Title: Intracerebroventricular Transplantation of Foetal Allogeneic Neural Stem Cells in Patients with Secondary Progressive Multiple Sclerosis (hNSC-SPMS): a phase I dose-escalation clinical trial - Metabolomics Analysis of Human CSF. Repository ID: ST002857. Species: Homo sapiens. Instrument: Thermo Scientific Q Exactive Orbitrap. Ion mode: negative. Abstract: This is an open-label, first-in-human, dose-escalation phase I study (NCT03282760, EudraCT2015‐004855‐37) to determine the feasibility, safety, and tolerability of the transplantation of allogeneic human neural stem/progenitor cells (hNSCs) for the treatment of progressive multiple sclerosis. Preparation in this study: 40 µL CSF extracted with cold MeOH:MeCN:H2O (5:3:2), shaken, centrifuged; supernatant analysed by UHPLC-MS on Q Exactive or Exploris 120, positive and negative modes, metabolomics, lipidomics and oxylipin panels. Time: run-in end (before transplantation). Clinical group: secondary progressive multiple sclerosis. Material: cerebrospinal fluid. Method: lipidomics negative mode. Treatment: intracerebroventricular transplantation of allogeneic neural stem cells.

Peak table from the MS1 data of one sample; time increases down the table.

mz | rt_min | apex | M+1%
395.3899 | 3.52 | 2.1e4 | -
212.9477 | 3.52 | 1.1e4 | -
147.0554 | 3.52 | 8.3e3 | -
283.2285 | 3.52 | 7.5e3 | -
174.0013 | 3.52 | 1.9e4 | -
220.9958 | 3.52 | 1.3e4 | -
197.1179 | 3.52 | 8.8e3 | -
150.9879 | 3.52 | 7.3e3 | -
194.1182 | 3.53 | 8.7e3 | -
730.1786 | 3.54 | 9.2e3 | -
177.0168 | 3.54 | 8.5e3 | -
154.9329 | 3.54 | 8.4e3 | -
279.1720 | 3.54 | 8.1e3 | -
165.9392 | 3.55 | 1.0e4 | -
250.1451 | 3.55 | 9.8e3 | -
142.0500 | 3.55 | 8.5e3 | -
215.0927 | 3.55 | 7.6e3 | -
139.0503 | 3.56 | 6.8e3 | -
196.1087 | 3.57 | 1.0e4 | -
548.4255 | 3.57 | 9.5e3 | -
683.5844 | 3.58 | 1.5e4 | -
155.0705 | 3.59 | 9.4e3 | -
199.0974 | 3.59 | 9.4e3 | -
201.0979 | 3.59 | 9.2e3 | -
142.0864 | 3.59 | 8.7e3 | -
383.2296 | 3.59 | 7.9e3 | -
432.1245 | 3.60 | 9.8e3 | -
423.4216 | 3.60 | 8.5e3 | -
205.1595 | 3.60 | 8.4e3 | -
148.9488 | 3.60 | 8.0e3 | -
140.0819 | 3.60 | 7.8e3 | -
309.1746 | 3.60 | 7.3e3 | -
283.2285 | 3.60 | 7.0e3 | -
223.3765 | 3.60 | 1.7e4 | -
365.1645 | 3.60 | 1.0e4 | -
214.1084 | 3.60 | 9.4e3 | -
187.1083 | 3.60 | 8.9e3 | -
185.0301 | 3.60 | 8.8e3 | -
204.1238 | 3.60 | 8.7e3 | -
201.1129 | 3.60 | 8.6e3 | -
232.1555 | 3.60 | 7.3e3 | -
159.1018 | 3.61 | 9.9e3 | -
192.0774 | 3.61 | 7.6e3 | -
243.1604 | 3.61 | 7.4e3 | -
239.2016 | 3.62 | 1.0e4 | -
471.3005 | 3.62 | 9.2e3 | -
311.0998 | 3.62 | 8.7e3 | -
222.9523 | 3.62 | 8.2e3 | -
188.0924 | 3.62 | 7.6e3 | -
618.4857 | 3.63 | 2.6e4 | -
188.0825 | 3.64 | 9.9e3 | -
143.0816 | 3.64 | 9.2e3 | -
257.1761 | 3.64 | 7.9e3 | -
179.9914 | 3.64 | 6.8e3 | -
156.1021 | 3.65 | 1.2e4 | -
376.2971 | 3.65 | 9.8e3 | -
183.1385 | 3.65 | 7.5e3 | -
617.4832 | 3.66 | 5.1e4 | -
655.5531 | 3.66 | 2.2e4 | -
223.3767 | 3.66 | 1.7e4 | -
497.1679 | 3.66 | 9.4e3 | -
619.4846 | 3.66 | 8.8e3 | -
756.5301 | 3.67 | 1.0e4 | -
231.1433 | 3.67 | 8.8e3 | -
605.4471 | 3.68 | 1.7e4 | -
243.1797 | 3.68 | 8.9e3 | -
749.5473 | 3.68 | 7.9e3 | -
152.0820 | 3.68 | 7.0e3 | -
195.0771 | 3.68 | 1.0e4 | -
449.0987 | 3.68 | 9.0e3 | -
392.0747 | 3.68 | 8.6e3 | -
283.2285 | 3.68 | 8.3e3 | -
147.0554 | 3.68 | 7.5e3 | -
200.0926 | 3.68 | 7.2e3 | -
239.1589 | 3.68 | 7.2e3 | -
782.5477 | 3.69 | 1.6e4 | 76
146.0813 | 3.69 | 1.1e4 | -
199.0973 | 3.69 | 9.6e3 | -
226.1084 | 3.69 | 9.4e3 | -
242.1399 | 3.69 | 9.2e3 | -
194.0819 | 3.69 | 8.1e3 | -
262.1565 | 3.69 | 7.1e3 | -
250.1451 | 3.69 | 6.5e3 | -
779.5180 | 3.70 | 1.3e4 | -
135.0553 | 3.70 | 7.0e3 | -
673.5638 | 3.70 | 1.3e4 | -
757.5268 | 3.70 | 9.5e3 | -
473.2187 | 3.70 | 7.9e3 | -
755.5286 | 3.71 | 1.9e4 | -
234.1249 | 3.71 | 9.0e3 | -
701.5434 | 3.72 | 5.9e4 | 59
683.5845 | 3.72 | 2.3e4 | -
779.5729 | 3.72 | 1.1e4 | -
215.1288 | 3.72 | 8.9e3 | -
196.1087 | 3.72 | 7.8e3 | -
212.0927 | 3.72 | 7.7e3 | -
674.5678 | 3.73 | 1.1e4 | -
747.1367 | 3.73 | 8.6e3 | -
161.0712 | 3.73 | 6.5e3 | -
793.5881 | 3.73 | 8.1e3 | -
201.1128 | 3.74 | 9.0e3 | -
162.0189 | 3.74 | 8.9e3 | -
763.5639 | 3.75 | 1.8e4 | -
223.3766 | 3.75 | 1.5e4 | -
748.5486 | 3.75 | 1.5e4 | -
257.1761 | 3.75 | 9.8e3 | -
204.1139 | 3.75 | 9.7e3 | -
222.6778 | 3.75 | 9.6e3 | -
705.5724 | 3.76 | 3.2e4 | 41
161.9128 | 3.76 | 9.0e3 | -
279.2335 | 3.76 | 8.9e3 | -
196.8423 | 3.76 | 8.1e3 | -
188.0824 | 3.76 | 7.6e3 | -
597.1006 | 3.76 | 7.1e3 | -
643.5770 | 3.77 | 2.5e4 | 35
764.5352 | 3.77 | 9.1e3 | -
128.0341 | 3.77 | 8.1e3 | -
231.1431 | 3.77 | 8.6e3 | -
681.5510 | 3.77 | 8.5e3 | -
148.0507 | 3.77 | 8.4e3 | -
144.9983 | 3.77 | 8.4e3 | -
505.0521 | 3.78 | 8.2e3 | -
761.5616 | 3.79 | 7.1e4 | 58
704.5694 | 3.79 | 5.8e4 | -
199.0973 | 3.79 | 9.3e3 | -
723.5650 | 3.79 | 9.1e3 | -
749.5467 | 3.79 | 8.1e3 | -
175.9680 | 3.79 | 7.6e3 | -
642.5761 | 3.80 | 7.4e4 | -
831.6770 | 3.80 | 1.2e4 | -
159.1018 | 3.80 | 1.0e4 | -
205.0979 | 3.80 | 7.5e3 | -
747.5468 | 3.80 | 3.1e4 | -
691.5657 | 3.80 | 1.2e4 | -
524.1123 | 3.80 | 1.1e4 | -
403.0006 | 3.80 | 9.0e3 | -
431.0332 | 3.80 | 8.5e3 | -
485.0037 | 3.80 | 8.0e3 | -
201.1129 | 3.81 | 8.4e3 | -
503.2031 | 3.81 | 8.2e3 | -
737.5174 | 3.82 | 1.1e4 | 71
237.0289 | 3.82 | 1.1e4 | -
301.0241 | 3.82 | 8.7e3 | -
215.1287 | 3.82 | 7.8e3 | -
179.9913 | 3.82 | 7.4e3 | -
262.1564 | 3.82 | 7.4e3 | -
139.0502 | 3.82 | 7.1e3 | -
845.6383 | 3.82 | 1.4e4 | -
832.6781 | 3.82 | 8.0e3 | -
161.0712 | 3.82 | 6.6e3 | -
715.6111 | 3.83 | 9.6e4 | 56
142.0863 | 3.83 | 9.8e3 | -
265.9474 | 3.83 | 7.8e3 | -
279.0396 | 3.83 | 7.5e3 | -
330.2917 | 3.83 | 7.2e3 | -
846.6398 | 3.84 | 1.2e4 | -
213.1131 | 3.84 | 7.3e3 | -
215.0925 | 3.84 | 8.7e3 | -
497.1677 | 3.85 | 9.7e3 | -
243.1796 | 3.85 | 9.0e3 | -
205.0978 | 3.85 | 7.2e3 | -
999.8643 | 3.85 | 6.2e3 | -
306.2004 | 3.86 | 8.9e3 | -
208.0976 | 3.86 | 7.2e3 | -
860.7108 | 3.87 | 1.5e4 | -
161.9128 | 3.87 | 1.0e4 | -
906.6617 | 3.87 | 8.6e3 | -
143.0815 | 3.87 | 8.5e3 | -
747.1374 | 3.87 | 7.9e3 | -
279.1639 | 3.87 | 7.3e3 | -
177.0663 | 3.87 | 7.1e3 | -
204.1237 | 3.87 | 6.8e3 | -
253.1559 | 3.87 | 6.6e3 | -
503.2029 | 3.88 | 8.6e3 | -
1017.8570 | 3.88 | 7.6e3 | -
219.1137 | 3.88 | 7.0e3 | -
194.0818 | 3.88 | 6.6e3 | -
786.6740 | 3.89 | 8.0e4 | -
821.6487 | 3.89 | 2.2e4 | 60
929.7683 | 3.89 | 8.4e3 | -
175.9680 | 3.89 | 8.2e3 | -
567.0067 | 3.89 | 8.1e3 | -
194.9812 | 3.89 | 6.6e3 | -
267.1718 | 3.90 | 1.1e4 | -
845.6921 | 3.90 | 9.5e3 | -
145.0860 | 3.90 | 8.8e3 | -
135.0553 | 3.90 | 7.7e3 | -
787.6745 | 3.91 | 3.4e4 | 35
144.0657 | 3.91 | 2.9e4 | -
905.6593 | 3.91 | 1.3e4 | -
330.2918 | 3.91 | 1.1e4 | -
202.0982 | 3.91 | 8.4e3 | -
279.2334 | 3.91 | 7.9e3 | -
231.0904 | 3.91 | 6.8e3 | -
848.6673 | 3.92 | 1.7e4 | 70
300.0441 | 3.92 | 8.8e3 | -
956.8625 | 3.92 | 8.6e3 | -
196.8422 | 3.92 | 8.3e3 | -
295.2284 | 3.92 | 7.6e3 | -
454.1724 | 3.93 | 8.8e3 | -
242.1399 | 3.93 | 8.7e3 | -
139.0502 | 3.93 | 7.2e3 | -
289.0321 | 3.93 | 7.1e3 | -
243.1967 | 3.93 | 6.7e3 | -
667.1420 | 3.93 | 5.8e3 | -
222.6783 | 3.94 | 1.0e4 | -
165.9391 | 3.94 | 8.7e3 | -
201.1128 | 3.94 | 8.6e3 | -
220.9958 | 3.94 | 8.1e3 | -
152.0820 | 3.94 | 7.5e3 | -
439.1533 | 3.94 | 7.1e3 | -
196.1087 | 3.94 | 8.5e3 | -
186.9240 | 3.94 | 6.6e3 | -
189.9791 | 3.95 | 1.2e4 | -
548.4253 | 3.95 | 9.0e3 | -
205.1594 | 3.95 | 8.4e3 | -
999.8640 | 3.95 | 7.5e3 | -
773.6351 | 3.96 | 2.2e4 | -
859.7085 | 3.96 | 1.9e4 | -
479.2559 | 3.96 | 9.6e3 | -
656.1591 | 3.96 | 8.5e3 | -
189.1127 | 3.96 | 7.2e3 | -
142.0863 | 3.96 | 7.0e3 | -
231.1348 | 3.96 | 2.1e4 | -
215.0925 | 3.96 | 1.0e4 | -
449.2949 | 3.96 | 9.7e3 | -
194.9813 | 3.96 | 7.7e3 | -
438.1771 | 3.96 | 7.5e3 | -
182.1180 | 3.96 | 7.4e3 | -
195.8105 | 3.96 | 6.9e3 | -
365.1645 | 3.97 | 1.5e4 | -
272.1508 | 3.97 | 8.5e3 | -
279.1638 | 3.97 | 7.0e3 | -
774.6370 | 3.98 | 1.3e4 | -
468.2893 | 3.98 | 9.0e3 | -
204.1237 | 3.98 | 8.8e3 | -
418.1961 | 3.98 | 8.8e3 | -
473.2183 | 3.98 | 8.8e3 | -
253.0755 | 3.98 | 7.7e3 | -
161.0712 | 3.98 | 6.8e3 | -
365.2190 | 3.98 | 8.1e3 | -
478.2171 | 3.98 | 7.4e3 | -
1098.9584 | 3.99 | 1.1e4 | -
229.1194 | 3.99 | 8.7e3 | -
125.0708 | 3.99 | 7.9e3 | -
135.0440 | 3.99 | 7.6e3 | -
481.3029 | 3.99 | 7.1e3 | -
245.1509 | 3.99 | 7.0e3 | -
510.1188 | 4.00 | 7.6e3 | -
213.1131 | 4.00 | 7.1e3 | -
572.1127 | 4.00 | 1.4e4 | -
226.1083 | 4.00 | 1.0e4 | -
485.0040 | 4.00 | 7.9e3 | -
383.2296 | 4.00 | 7.8e3 | -
454.1726 | 4.00 | 7.7e3 | -
179.9913 | 4.01 | 8.5e3 | -
237.9928 | 4.01 | 7.3e3 | -
702.3372 | 4.01 | 7.3e3 | -
184.1338 | 4.01 | 6.1e3 | -
300.0444 | 4.02 | 8.6e3 | -
262.1564 | 4.02 | 8.2e3 | -
234.1249 | 4.02 | 8.1e3 | -
196.8423 | 4.02 | 7.6e3 | -
270.1464 | 4.04 | 1.0e4 | -
237.0288 | 4.04 | 9.0e3 | -
265.9475 | 4.04 | 8.4e3 | -
391.1924 | 4.04 | 7.4e3 | -
208.0976 | 4.04 | 7.1e3 | -
174.8739 | 4.04 | 6.9e3 | -
207.0107 | 4.04 | 2.1e4 | -
126.0549 | 4.04 | 1.2e4 | -
240.1607 | 4.04 | 7.2e3 | -
232.9753 | 4.05 | 1.0e4 | -
345.0351 | 4.05 | 8.6e3 | -
367.3586 | 4.05 | 8.1e3 | -
200.0925 | 4.05 | 7.6e3 | -
643.5769 | 4.06 | 8.9e3 | -
161.9128 | 4.06 | 7.7e3 | -
139.0502 | 4.06 | 7.5e3 | -
173.0925 | 4.07 | 2.3e4 | -
223.3766 | 4.07 | 1.6e4 | -
222.6781 | 4.07 | 1.2e4 | -
142.0499 | 4.07 | 1.1e4 | -
128.0341 | 4.07 | 8.7e3 | -
597.1005 | 4.07 | 7.9e3 | -
177.0663 | 4.07 | 7.5e3 | -
194.9552 | 4.07 | 7.4e3 | -
223.1199 | 4.07 | 6.6e3 | -
497.1680 | 4.07 | 8.5e3 | -
463.1978 | 4.07 | 7.7e3 | -
241.1559 | 4.08 | 1.2e4 | -
300.0442 | 4.08 | 8.9e3 | -
203.0592 | 4.08 | 8.8e3 | -
215.0926 | 4.08 | 8.6e3 | -
475.3835 | 4.08 | 8.4e3 | -
225.1858 | 4.08 | 8.1e3 | -
292.0619 | 4.09 | 2.0e4 | -
579.3579 | 4.09 | 1.1e4 | -
171.0657 | 4.09 | 1.1e4 | -
204.1139 | 4.09 | 9.0e3 | -
344.0389 | 4.09 | 8.1e3 | -
219.1137 | 4.09 | 8.0e3 | -
171.0142 | 4.09 | 7.5e3 | -
272.1509 | 4.09 | 7.4e3 | -
161.0712 | 4.09 | 8.6e3 | -
194.1181 | 4.09 | 7.4e3 | -
175.9680 | 4.09 | 7.4e3 | -
445.2399 | 4.09 | 7.0e3 | -
243.1351 | 4.10 | 7.9e3 | -
162.0188 | 4.11 | 8.6e3 | -
159.0767 | 4.11 | 1.7e4 | -
567.0064 | 4.11 | 1.0e4 | -
236.9853 | 4.11 | 9.2e3 | -
330.9839 | 4.11 | 8.6e3 | -
152.0820 | 4.11 | 7.1e3 | -
194.9813 | 4.11 | 6.9e3 | -
173.9888 | 4.11 | 6.6e3 | -
267.1719 | 4.12 | 8.7e3 | -
240.1608 | 4.12 | 6.8e3 | -
144.9982 | 4.12 | 6.8e3 | -
227.1288 | 4.12 | 6.1e3 | -
294.1827 | 4.13 | 8.3e3 | -
306.2011 | 4.14 | 9.0e3 | -
214.1892 | 4.14 | 8.7e3 | -
156.9802 | 4.14 | 7.5e3 | -
245.1510 | 4.14 | 7.2e3 | -
448.0829 | 4.14 | 6.9e3 | -
188.0923 | 4.14 | 9.4e3 | -
253.0755 | 4.14 | 8.5e3 | -
192.0774 | 4.14 | 8.3e3 | -
385.1729 | 4.15 | 8.9e3 | -
292.0257 | 4.16 | 1.5e4 | -
243.1967 | 4.16 | 7.6e3 | -
160.0607 | 4.16 | 7.4e3 | -
198.1244 | 4.16 | 7.1e3 | -
161.9129 | 4.16 | 6.8e3 | -
956.8631 | 4.17 | 1.1e4 | -
478.2944 | 4.17 | 1.0e4 | -
187.1082 | 4.17 | 9.8e3 | -
175.9680 | 4.17 | 9.1e3 | -
205.0978 | 4.17 | 9.0e3 | -
231.0904 | 4.17 | 8.2e3 | -
135.0441 | 4.17 | 7.1e3 | -
215.1287 | 4.17 | 7.0e3 | -
202.0982 | 4.17 | 9.7e3 | -
155.0704 | 4.17 | 8.7e3 | -
148.0507 | 4.17 | 7.6e3 | -
448.0648 | 4.17 | 7.4e3 | -
168.0771 | 4.17 | 7.3e3 | -
240.1242 | 4.17 | 7.2e3 | -
1016.8546 | 4.18 | 1.1e4 | -
669.1206 | 4.18 | 8.7e3 | -
179.0706 | 4.18 | 7.8e3 | -
463.1981 | 4.18 | 6.9e3 | -
146.0238 | 4.19 | 9.4e3 | -
234.1249 | 4.19 | 7.5e3 | -
182.1180 | 4.19 | 6.6e3 | -
306.2012 | 4.20 | 1.0e4 | -
194.0930 | 4.20 | 9.4e3 | -
242.1399 | 4.20 | 9.3e3 | -
243.1352 | 4.20 | 8.8e3 | -
199.0973 | 4.20 | 8.3e3 | -
186.0766 | 4.20 | 7.1e3 | -
139.0503 | 4.20 | 7.9e3 | -
253.1559 | 4.21 | 8.8e3 | -
702.5436 | 4.21 | 8.6e3 | -
125.0708 | 4.21 | 8.0e3 | -
219.1138 | 4.21 | 7.0e3 | -
955.8630 | 4.22 | 2.3e4 | -
217.1192 | 4.22 | 1.7e4 | -
131.0702 | 4.22 | 1.2e4 | -
197.1178 | 4.22 | 9.6e3 | -
272.1509 | 4.22 | 7.9e3 | -
284.1621 | 4.22 | 7.5e3 | -
196.1087 | 4.23 | 8.1e3 | -
201.1129 | 4.23 | 7.6e3 | -
161.0712 | 4.24 | 7.7e3 | -
205.1594 | 4.24 | 6.3e3 | -
182.0929 | 4.25 | 8.7e3 | -
135.0553 | 4.25 | 8.3e3 | -
262.1565 | 4.25 | 8.2e3 | -
231.0905 | 4.25 | 8.1e3 | -
250.1450 | 4.25 | 7.6e3 | -
148.0507 | 4.25 | 6.9e3 | -
223.1086 | 4.26 | 9.9e3 | -
212.0927 | 4.26 | 8.5e3 | -
214.1083 | 4.26 | 7.1e3 | -
391.3061 | 4.27 | 1.6e4 | -
1098.9586 | 4.27 | 1.1e4 | -
463.1980 | 4.27 | 7.4e3 | -
205.0980 | 4.27 | 6.6e3 | -
281.1250 | 4.28 | 1.7e4 | -
989.8361 | 4.28 | 1.5e4 | -
471.3005 | 4.28 | 1.4e4 | -
594.3761 | 4.28 | 1.2e4 | -
643.5768 | 4.28 | 9.6e3 | -
175.9681 | 4.28 | 7.1e3 | -
954.8622 | 4.28 | 4.9e4 | -
407.2659 | 4.28 | 4.7e4 | -
329.2886 | 4.28 | 4.6e4 | -
